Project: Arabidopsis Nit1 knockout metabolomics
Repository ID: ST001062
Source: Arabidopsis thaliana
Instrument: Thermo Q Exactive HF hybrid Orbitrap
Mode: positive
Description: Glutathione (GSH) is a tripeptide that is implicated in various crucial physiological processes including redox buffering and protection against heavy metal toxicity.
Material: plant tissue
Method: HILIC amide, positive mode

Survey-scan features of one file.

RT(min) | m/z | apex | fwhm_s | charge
8.31 | 361.0705 | 8.7e5 | 2 | -
8.32 | 515.2603 | 9.5e5 | 3 | 1
8.32 | 289.0921 | 6.6e6 | 4 | 1
8.32 | 263.0876 | 6.4e6 | 2 | 1
8.32 | 198.0974 | 4.9e6 | 4 | 1
8.32 | 256.1022 | 3.6e6 | 3 | 1
8.32 | 259.0815 | 3.4e6 | 3 | 1
8.32 | 400.1454 | 3.3e6 | 2 | -
8.32 | 462.1823 | 2.9e6 | 3 | 1
8.32 | 342.1399 | 2.5e6 | 2 | 1
8.32 | 307.1027 | 2.4e6 | 4 | -
8.32 | 238.0922 | 2.1e6 | 3 | -
8.32 | 358.1347 | 2.0e6 | 2 | -
8.32 | 99.0442 | 2.0e6 | 4 | -
8.32 | 274.0924 | 1.7e6 | 4 | -
8.32 | 90.0374 | 1.2e6 | 4 | -
8.32 | 239.0585 | 1.1e6 | 3 | -
8.32 | 204.0868 | 1.1e6 | 3 | -
8.32 | 115.0391 | 9.8e5 | 4 | -
8.32 | 168.0657 | 9.5e5 | 3 | -
8.32 | 580.2090 | 9.0e5 | 2 | -
8.33 | 163.0602 | 7.1e6 | 4 | 1
8.33 | 381.0797 | 6.8e6 | 8 | -
8.33 | 69.0337 | 2.7e6 | 3 | -
8.33 | 340.1242 | 2.5e6 | 6 | 1
8.33 | 265.1218 | 2.0e6 | 3 | -
8.33 | 90.0356 | 2.0e6 | 4 | -
8.33 | 252.1081 | 2.0e6 | 7 | -
8.33 | 527.1589 | 1.2e6 | 3 | -
8.33 | 109.0285 | 1.2e6 | 4 | -
8.33 | 205.0822 | 1.2e6 | 3 | -
8.33 | 330.1397 | 1.0e6 | 10 | -
8.34 | 300.1288 | 2.5e6 | 3 | -
8.34 | 234.0975 | 2.5e6 | 4 | 1
8.34 | 246.1450 | 2.5e6 | 2 | -
8.34 | 252.1445 | 2.1e6 | 3 | -
8.34 | 261.1084 | 1.9e6 | 3 | -
8.34 | 174.0876 | 1.9e6 | 5 | 1
8.34 | 175.1189 | 1.6e6 | 7 | -
8.34 | 98.0601 | 1.5e6 | 5 | -
8.34 | 726.3823 | 9.0e5 | 2 | 2
8.35 | 144.0657 | 5.5e6 | 3 | 1
8.35 | 116.0707 | 3.7e6 | 5 | -
8.35 | 143.1544 | 2.5e6 | 2 | 1
8.35 | 222.0797 | 2.3e6 | 6 | -
8.35 | 128.0707 | 1.6e6 | 2 | -
8.36 | 504.1928 | 3.9e6 | 3 | 1
8.36 | 130.0864 | 1.5e6 | 4 | -
8.36 | 382.0830 | 1.0e6 | 8 | -
8.36 | 148.0792 | 3.2e6 | 3 | -
8.36 | 263.1240 | 2.9e6 | 5 | 1
8.37 | 408.1141 | 7.1e6 | 2 | 1
8.37 | 97.0286 | 6.1e6 | 2 | -
8.37 | 429.0434 | 3.9e6 | 2 | 1
8.37 | 275.1352 | 3.7e6 | 2 | 1
8.37 | 294.1189 | 3.4e6 | 3 | 1
8.37 | 118.0863 | 2.4e6 | 2 | 1
8.37 | 413.0694 | 1.8e6 | 3 | -
8.37 | 354.0791 | 1.1e6 | 2 | -
8.37 | 379.1035 | 1.1e6 | 2 | 1
8.37 | 466.1196 | 9.8e5 | 2 | -
8.37 | 230.1138 | 9.5e5 | 5 | -
8.37 | 279.1012 | 9.2e5 | 2 | -
8.37 | 616.1512 | 9.2e5 | 2 | -
8.38 | 195.0688 | 4.0e6 | 2 | 1
8.38 | 245.1135 | 3.5e6 | 3 | 1
8.38 | 230.0790 | 2.5e6 | 2 | -
8.38 | 178.1076 | 2.1e6 | 2 | -
8.38 | 244.1658 | 1.1e6 | 3 | -
8.38 | 258.1814 | 9.9e5 | 2 | -
8.38 | 293.1168 | 5.0e6 | 3 | -
8.38 | 231.1817 | 2.2e6 | 3 | 1
8.38 | 388.1816 | 1.9e6 | 6 | -
8.38 | 347.1564 | 1.2e6 | 2 | -
8.38 | 390.1610 | 1.1e6 | 3 | -
8.39 | 332.1554 | 6.5e6 | 4 | 1
8.39 | 153.0759 | 3.6e6 | 3 | 1
8.39 | 337.1108 | 2.2e6 | 5 | 1
8.39 | 184.1083 | 1.6e6 | 3 | -
8.39 | 315.1288 | 1.6e6 | 4 | 1
8.39 | 390.0855 | 1.4e6 | 3 | 1
8.39 | 117.0547 | 1.3e6 | 3 | -
8.39 | 400.1452 | 1.1e6 | 4 | 1
8.39 | 250.1117 | 8.7e5 | 5 | -
8.40 | 244.1294 | 7.6e6 | 3 | 1
8.40 | 128.0707 | 3.0e6 | 3 | 1
8.40 | 284.1166 | 1.4e6 | 7 | -
8.40 | 370.0983 | 8.9e5 | 2 | -
8.41 | 62.0603 | 1.3e6 | 3 | -
8.41 | 730.1672 | 9.5e5 | 3 | 1
8.42 | 249.1083 | 8.3e6 | 5 | -
8.42 | 88.0758 | 6.1e6 | 10 | -
8.42 | 173.0923 | 5.4e6 | 3 | 1
8.42 | 128.0707 | 4.1e6 | 2 | 1
8.42 | 252.1443 | 3.2e6 | 2 | 1
8.42 | 220.1294 | 2.3e6 | 2 | -
8.42 | 192.1001 | 2.3e6 | 3 | -
8.42 | 213.0847 | 1.5e6 | 3 | -
8.42 | 381.1980 | 1.3e6 | 3 | -
8.42 | 131.1292 | 1.2e6 | 7 | -
8.42 | 229.0587 | 1.2e6 | 3 | -
8.42 | 214.0352 | 8.8e5 | 2 | -
8.43 | 100.0758 | 7.8e6 | 3 | -
8.43 | 84.0444 | 3.2e6 | 3 | -
8.43 | 157.0609 | 1.1e6 | 8 | -
8.43 | 192.0868 | 2.8e6 | 2 | -
8.44 | 146.1420 | 6.4e6 | 3 | 1
8.44 | 72.0809 | 2.3e6 | 3 | -
8.44 | 74.0713 | 1.1e6 | 3 | -
8.45 | 100.0758 | 7.0e6 | 7 | -
8.45 | 180.0690 | 6.0e6 | 2 | -
8.45 | 198.1239 | 5.7e6 | 2 | -
8.45 | 187.1079 | 3.0e6 | 3 | -
8.45 | 114.1027 | 2.8e6 | 3 | -
8.46 | 402.2479 | 4.0e6 | 3 | -
8.46 | 256.1030 | 9.0e5 | 2 | -
8.46 | 296.0662 | 3.4e6 | 5 | -
8.46 | 98.9839 | 9.5e5 | 2 | -
8.47 | 280.0924 | 3.9e6 | 4 | -
8.47 | 125.0002 | 3.3e6 | 2 | -
8.48 | 64.7770 | 1.7e6 | 5 | -
8.48 | 64.7780 | 1.2e6 | 4 | -
8.48 | 146.5882 | 1.1e6 | 2 | -
8.48 | 393.1272 | 5.5e6 | 3 | -
8.48 | 184.0735 | 3.8e6 | 5 | -
8.48 | 259.2542 | 2.9e6 | 4 | -
8.48 | 256.9735 | 2.8e6 | 4 | -
8.48 | 144.9211 | 2.6e6 | 2 | -
8.48 | 185.0325 | 2.3e6 | 5 | -
8.48 | 131.8808 | 1.2e6 | 2 | -
8.49 | 102.0551 | 5.2e6 | 6 | -
8.49 | 169.0584 | 3.6e6 | 5 | -
8.49 | 149.2796 | 2.4e6 | 2 | -
8.49 | 128.2570 | 1.2e6 | 4 | -
8.50 | 135.0813 | 6.7e6 | 5 | -
8.50 | 171.0765 | 5.8e6 | 5 | -
8.50 | 144.9223 | 2.4e6 | 2 | -
8.50 | 151.1015 | 2.0e6 | 2 | -
8.50 | 98.9845 | 1.9e6 | 4 | -
8.50 | 293.1459 | 4.4e6 | 5 | -
8.50 | 146.5868 | 2.6e6 | 4 | -
8.50 | 129.0659 | 2.6e6 | 5 | -
8.50 | 147.5681 | 2.5e6 | 3 | -
8.51 | 192.0504 | 1.2e6 | 3 | -
8.52 | 147.0873 | 3.6e6 | 4 | -
8.52 | 130.0590 | 1.7e6 | 4 | -
8.52 | 356.1191 | 2.7e6 | 3 | -
8.52 | 147.1099 | 2.6e6 | 8 | -
8.52 | 147.0458 | 2.4e6 | 4 | -
8.52 | 258.1890 | 1.9e6 | 5 | -
8.52 | 177.0396 | 1.9e6 | 2 | -
8.52 | 316.1871 | 1.7e6 | 2 | -
8.52 | 485.1614 | 1.6e6 | 3 | -
8.52 | 130.0780 | 1.4e6 | 5 | -
8.52 | 233.0771 | 1.3e6 | 1 | -
8.52 | 280.6359 | 1.3e6 | 2 | -
8.53 | 258.0370 | 1.5e6 | 2 | -
8.53 | 253.1159 | 1.1e6 | 3 | -
8.53 | 263.2540 | 1.1e6 | 3 | -
8.53 | 130.0238 | 1.1e6 | 3 | -
8.54 | 278.1170 | 2.3e6 | 3 | -
8.54 | 147.0915 | 1.6e6 | 2 | -
8.54 | 230.1865 | 1.6e6 | 2 | -
8.54 | 149.2811 | 1.3e6 | 3 | -
8.55 | 117.0296 | 4.3e6 | 3 | -
8.55 | 212.1759 | 2.7e6 | 3 | -
8.55 | 178.0590 | 1.8e6 | 3 | -
8.55 | 258.2176 | 1.4e6 | 3 | -
8.56 | 323.1311 | 4.4e6 | 4 | -
8.56 | 353.1168 | 2.0e6 | 3 | -
8.56 | 232.1198 | 1.2e6 | 6 | -
8.57 | 107.0470 | 1.1e6 | 3 | -
8.57 | 147.0839 | 5.1e6 | 5 | -
8.58 | 198.0891 | 5.7e6 | 7 | -
8.58 | 266.1237 | 5.3e6 | 5 | -
8.58 | 215.0179 | 3.7e6 | 5 | -
8.58 | 244.1295 | 3.2e6 | 3 | -
8.58 | 256.1295 | 2.6e6 | 3 | -
8.58 | 375.0988 | 2.3e6 | 5 | -
8.58 | 457.1123 | 1.8e6 | 3 | -
8.58 | 346.1249 | 1.7e6 | 3 | -
8.58 | 83.0605 | 1.4e6 | 3 | -
8.58 | 172.0718 | 1.2e6 | 3 | -
8.58 | 261.1083 | 1.2e6 | 4 | -
8.58 | 280.1393 | 1.1e6 | 4 | -
8.58 | 249.1080 | 1.1e6 | 2 | -
8.58 | 235.0928 | 1.0e6 | 4 | -
8.58 | 328.1256 | 1.0e6 | 3 | -
8.58 | 221.1132 | 9.7e5 | 3 | -
8.58 | 243.0977 | 9.6e5 | 2 | -
8.59 | 88.0758 | 5.5e6 | 7 | -
8.60 | 288.1417 | 7.3e6 | 3 | -
8.60 | 199.0440 | 5.8e6 | 6 | -
8.60 | 265.1033 | 5.6e6 | 4 | 1
8.60 | 439.1317 | 2.5e6 | 2 | -
8.60 | 286.2127 | 2.2e6 | 3 | -
8.60 | 242.1866 | 2.1e6 | 3 | -
8.60 | 142.0977 | 1.4e6 | 4 | -
8.60 | 247.0928 | 9.8e5 | 4 | -
8.60 | 185.0325 | 9.6e5 | 2 | -
8.60 | 169.0584 | 8.8e5 | 2 | -
8.60 | 74.0601 | 8.7e5 | 4 | -
8.61 | 309.1156 | 4.4e6 | 3 | -
8.61 | 175.1191 | 3.7e6 | 4 | -
8.61 | 230.1139 | 2.0e6 | 3 | -
8.61 | 245.1133 | 1.0e6 | 2 | -
8.61 | 274.0935 | 9.6e5 | 2 | -
8.62 | 150.0762 | 6.5e6 | 4 | -
8.62 | 171.0168 | 3.9e6 | 4 | -
8.62 | 157.0608 | 2.2e6 | 4 | -
8.62 | 240.0902 | 1.3e6 | 5 | -
8.62 | 144.0658 | 1.2e6 | 5 | -
8.62 | 138.5964 | 1.0e6 | 3 | -
8.62 | 132.6393 | 1.4e6 | 4 | -
8.63 | 70.0289 | 5.2e6 | 4 | -
8.63 | 134.9552 | 1.7e6 | 3 | -
8.63 | 131.2063 | 1.5e6 | 3 | -
8.63 | 278.1172 | 9.2e5 | 3 | -
8.64 | 98.0238 | 3.9e6 | 3 | -
8.64 | 133.4832 | 1.5e6 | 4 | -
8.64 | 155.0427 | 7.2e6 | 6 | -
8.64 | 499.1355 | 6.4e6 | 2 | 1
8.64 | 133.0708 | 2.4e6 | 3 | -
8.64 | 475.1771 | 1.6e6 | 4 | -
8.64 | 365.1058 | 1.6e6 | 4 | -
8.64 | 131.2046 | 1.6e6 | 3 | -
8.64 | 134.9571 | 1.5e6 | 2 | -
8.64 | 360.1401 | 1.5e6 | 2 | -
8.64 | 250.0745 | 1.5e6 | 3 | -
8.64 | 268.0853 | 1.2e6 | 4 | -
8.65 | 385.1291 | 4.6e6 | 4 | -
8.65 | 421.1027 | 1.3e6 | 1 | -
8.66 | 280.1142 | 1.4e6 | 3 | -
8.67 | 133.0684 | 5.3e6 | 2 | -
8.67 | 87.0633 | 2.1e6 | 2 | -
8.67 | 86.0571 | 8.7e5 | 3 | -
8.67 | 149.0577 | 5.0e6 | 3 | -
8.67 | 85.0478 | 4.9e6 | 3 | -
8.67 | 131.0341 | 2.8e6 | 3 | -
8.67 | 279.1012 | 1.8e6 | 3 | -
8.67 | 85.0285 | 1.8e6 | 3 | -
8.67 | 148.5564 | 1.7e6 | 2 | -
8.67 | 150.2863 | 1.7e6 | 3 | -
8.67 | 153.0918 | 1.5e6 | 3 | -
8.67 | 105.0739 | 1.3e6 | 2 | -
8.67 | 150.0730 | 1.2e6 | 3 | -
8.68 | 218.1138 | 3.0e6 | 3 | -
8.68 | 147.5661 | 1.8e6 | 2 | -
8.68 | 171.0765 | 1.8e6 | 3 | -
8.68 | 352.1177 | 1.8e6 | 2 | -
8.68 | 264.1082 | 1.6e6 | 7 | -
8.68 | 375.1879 | 1.1e6 | 2 | -
8.69 | 180.0868 | 5.1e6 | 8 | -
8.69 | 220.0818 | 6.2e6 | 3 | -
8.69 | 228.1709 | 4.6e6 | 3 | 1
8.69 | 293.1347 | 1.7e6 | 3 | -
8.69 | 425.2034 | 1.5e6 | 4 | -
8.69 | 296.1344 | 1.2e6 | 4 | -
8.69 | 156.0768 | 1.1e6 | 6 | -
8.69 | 322.1434 | 9.9e5 | 4 | -
8.69 | 219.0977 | 8.8e5 | 3 | -
8.70 | 172.1446 | 3.0e6 | 3 | -
8.70 | 114.0551 | 2.6e6 | 3 | -
8.70 | 368.7342 | 2.4e6 | 3 | 2
8.70 | 201.1600 | 2.3e6 | 3 | -
8.70 | 217.1298 | 1.6e6 | 2 | -
8.70 | 256.1295 | 1.5e6 | 6 | -
8.70 | 160.0741 | 1.5e6 | 4 | -
8.70 | 98.0602 | 8.7e5 | 8 | -
8.71 | 214.0592 | 8.1e6 | 4 | 1
8.71 | 116.0707 | 7.4e6 | 4 | -
8.71 | 177.1002 | 5.4e6 | 4 | 1
8.71 | 321.1772 | 5.4e6 | 4 | -
8.71 | 133.0972 | 2.8e6 | 3 | -
8.71 | 158.0926 | 1.3e6 | 4 | -
8.71 | 100.0758 | 7.5e6 | 11 | -
8.71 | 373.1810 | 1.9e6 | 3 | -
8.71 | 185.1649 | 1.5e6 | 2 | -
8.71 | 142.0977 | 1.3e6 | 4 | -
8.72 | 280.0852 | 6.2e6 | 3 | 1
8.72 | 130.0976 | 1.6e6 | 4 | -
8.72 | 218.0662 | 1.5e6 | 3 | -
8.73 | 232.2023 | 4.0e6 | 2 | 1
8.73 | 261.1560 | 2.0e6 | 2 | -
8.73 | 247.1768 | 1.4e6 | 4 | -
8.73 | 288.2032 | 1.4e6 | 2 | -
8.73 | 441.1556 | 8.9e5 | 2 | -
8.73 | 280.1438 | 4.0e6 | 3 | 2
8.73 | 456.1630 | 1.3e6 | 4 | -
8.74 | 199.1888 | 1.2e6 | 17 | -
8.74 | 198.0972 | 9.7e5 | 4 | -
8.75 | 171.1493 | 5.4e6 | 3 | -
8.75 | 291.1301 | 5.4e6 | 4 | -
8.75 | 158.0272 | 5.1e6 | 4 | 1
8.75 | 202.1665 | 3.1e6 | 3 | 1
8.75 | 189.1732 | 2.1e6 | 3 | -
8.75 | 275.1716 | 1.5e6 | 4 | -
8.75 | 391.1591 | 1.4e6 | 3 | -
8.75 | 215.1505 | 1.1e6 | 3 | -
8.76 | 118.0864 | 2.5e6 | 18 | 1
8.77 | 164.0919 | 8.0e6 | 3 | 1
8.77 | 244.2022 | 2.0e6 | 3 | -
8.77 | 279.1686 | 1.7e6 | 2 | 2
8.77 | 198.0528 | 1.1e6 | 3 | -
8.77 | 277.1873 | 7.2e6 | 2 | 1
8.77 | 106.0500 | 5.5e6 | 3 | -
8.77 | 252.1080 | 5.4e6 | 2 | 1
8.77 | 301.1695 | 3.1e6 | 4 | 1
8.77 | 280.1030 | 3.0e6 | 2 | -
8.77 | 234.0974 | 2.3e6 | 2 | -
8.77 | 431.1194 | 2.1e6 | 3 | 1
8.77 | 124.0871 | 2.1e6 | 2 | -
8.77 | 277.1397 | 2.0e6 | 3 | 1
8.77 | 246.0611 | 1.8e6 | 5 | -
8.77 | 425.1164 | 1.7e6 | 2 | -
8.77 | 202.1262 | 1.7e6 | 15 | -
8.77 | 238.0453 | 1.7e6 | 2 | -
8.77 | 264.1081 | 1.6e6 | 2 | -
8.77 | 291.1191 | 1.4e6 | 2 | -
8.77 | 315.1012 | 1.3e6 | 5 | -
8.77 | 90.0551 | 1.3e6 | 11 | -
8.77 | 102.1278 | 1.1e6 | 10 | -
8.77 | 337.1609 | 1.1e6 | 4 | -
8.77 | 238.0922 | 1.1e6 | 4 | -
8.77 | 74.0601 | 1.1e6 | 6 | -
8.77 | 322.1070 | 1.0e6 | 2 | -
8.77 | 254.0193 | 9.7e5 | 3 | -
8.77 | 389.1558 | 9.1e5 | 2 | -
8.78 | 88.0758 | 6.0e6 | 11 | -
8.78 | 221.1134 | 4.9e6 | 2 | -
8.78 | 230.1866 | 9.3e5 | 2 | -
8.78 | 132.1261 | 9.3e5 | 1 | -
8.78 | 204.1477 | 9.3e5 | 2 | -
8.79 | 72.0808 | 3.8e6 | 1 | -
8.80 | 132.3997 | 8.8e5 | 5 | -
8.81 | 129.3131 | 4.4e6 | 5 | -
8.81 | 132.9835 | 4.3e6 | 6 | -
8.81 | 131.5442 | 4.0e6 | 2 | -
8.82 | 97.0762 | 6.0e6 | 5 | -
8.82 | 615.2413 | 4.9e6 | 2 | 1
8.82 | 130.7160 | 4.1e6 | 2 | -
8.82 | 115.0997 | 3.1e6 | 4 | -
8.82 | 524.5081 | 2.8e6 | 5 | -
8.82 | 189.1732 | 1.7e6 | 3 | -
8.82 | 73.0636 | 1.4e6 | 4 | -
8.82 | 129.3149 | 4.5e6 | 4 | -
8.82 | 132.9818 | 4.2e6 | 4 | -
8.83 | 130.7183 | 3.8e6 | 2 | -
8.83 | 131.5418 | 3.7e6 | 3 | -
8.83 | 360.1504 | 3.2e6 | 12 | -
8.83 | 524.5351 | 2.8e6 | 5 | -
8.83 | 153.1112 | 1.6e6 | 3 | -
8.84 | 131.1009 | 6.9e6 | 4 | -
8.84 | 577.4693 | 1.1e6 | 5 | -
8.85 | 131.1177 | 3.8e6 | 4 | -
8.85 | 248.2084 | 1.6e6 | 8 | -
8.85 | 102.0551 | 1.4e6 | 7 | -
8.86 | 162.0762 | 3.3e6 | 7 | -
8.86 | 261.2514 | 2.8e6 | 6 | -
8.86 | 173.0212 | 2.2e6 | 4 | -
8.86 | 131.1448 | 2.1e6 | 5 | -
8.86 | 433.2651 | 1.6e6 | 2 | -
8.86 | 98.9843 | 1.3e6 | 3 | -
8.86 | 333.2725 | 5.3e6 | 3 | -
8.86 | 299.2250 | 1.2e6 | 6 | -
8.88 | 66.0684 | 3.5e6 | 2 | -
8.88 | 277.1397 | 1.0e6 | 2 | -
8.89 | 180.0868 | 3.1e6 | 7 | -
8.89 | 297.2279 | 3.0e6 | 6 | -
8.89 | 131.5446 | 1.5e6 | 2 | -
8.89 | 130.7188 | 1.4e6 | 3 | -
8.90 | 131.1004 | 1.7e6 | 4 | -
8.90 | 131.1431 | 1.4e6 | 1 | -
8.91 | 146.1652 | 1.0e6 | 3 | -
8.91 | 348.0707 | 3.9e6 | 5 | 1
8.91 | 287.1352 | 1.6e6 | 8 | -
8.91 | 151.6255 | 1.5e6 | 5 | -
8.91 | 336.0963 | 9.4e5 | 2 | -
8.91 | 449.1916 | 9.1e5 | 2 | -
8.92 | 100.0758 | 7.9e6 | 4 | 1
8.92 | 301.1146 | 2.7e6 | 3 | 1
8.92 | 74.0965 | 2.7e6 | 7 | -
8.92 | 204.1477 | 1.7e6 | 3 | -
8.92 | 277.1874 | 1.5e6 | 4 | -
8.92 | 244.2021 | 1.4e6 | 3 | -
8.92 | 187.1443 | 1.3e6 | 4 | -
8.93 | 161.1398 | 3.5e6 | 3 | -
8.93 | 106.0500 | 2.9e6 | 3 | -
8.93 | 172.0718 | 1.2e6 | 3 | -
8.94 | 116.0707 | 2.1e6 | 7 | -
8.94 | 337.1245 | 8.2e6 | 3 | 1
8.94 | 471.1041 | 6.3e6 | 3 | 1
8.94 | 170.0926 | 4.7e6 | 6 | 1
8.94 | 252.1080 | 1.4e6 | 4 | -
8.94 | 282.1186 | 1.1e6 | 5 | -
8.95 | 289.1510 | 7.0e6 | 5 | 1
8.95 | 88.0758 | 5.7e6 | 15 | 1
8.95 | 258.1104 | 4.8e6 | 8 | 1
8.95 | 353.1558 | 2.9e6 | 5 | 1
8.95 | 330.0735 | 2.7e6 | 4 | 1
